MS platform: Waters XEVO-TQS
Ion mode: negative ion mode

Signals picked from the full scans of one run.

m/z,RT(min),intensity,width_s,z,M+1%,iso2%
169.420,8.46,1.8e7,12,-,-,-
173.006,8.46,1.5e7,14,-,-,-
173.134,8.46,1.4e7,16,-,-,-
173.198,8.46,1.4e7,14,-,-,-
173.262,8.46,1.3e7,14,-,-,-
172.622,8.46,1.2e7,33,-,-,-
173.326,8.46,7.8e6,16,-,-,-
169.548,8.46,6.5e6,16,-,-,-
169.228,8.50,5.1e7,12,-,-,-
172.942,8.50,1.5e7,41,-,-,-
213.286,8.50,1.1e7,18,-,-,-
118.892,8.50,6.3e6,22,-,-,-
168.395,8.73,7.4e6,20,-,-,-
58.947,8.77,2.5e7,14,-,-,-
59.011,8.77,2.2e7,14,-,-,-
58.819,8.77,2.2e7,16,-,-,-
59.267,8.77,2.1e7,14,-,-,-
58.755,8.77,2.1e7,14,-,-,-
58.883,8.77,2.0e7,16,-,-,-
59.075,8.77,1.9e7,14,-,-,-
59.139,8.77,1.8e7,14,-,-,-
58.691,8.77,1.6e7,16,-,-,-
59.203,8.77,1.6e7,14,-,-,-
58.627,8.77,1.5e7,14,-,-,-
58.563,8.77,1.2e7,14,-,-,-
58.499,8.77,1.2e7,14,-,-,-
59.331,8.77,1.2e7,14,-,-,-
169.484,8.77,8.5e6,12,-,-,-
58.434,8.77,7.8e6,12,-,-,-
154.563,8.77,6.3e6,20,-,-,-
169.420,8.80,1.8e7,10,-,-,-
169.548,8.80,6.4e6,10,-,-,-
169.356,8.84,2.2e7,12,-,-,-
213.350,8.87,5.8e6,18,-,-,-
213.414,8.87,5.3e6,12,-,-,-
263.106,8.90,5.7e6,10,-,-,-
168.972,9.11,6.6e7,18,-,-,-
168.908,9.11,6.4e7,16,-,-,-
168.780,9.11,5.6e7,16,-,-,-
168.844,9.11,5.5e7,16,-,-,-
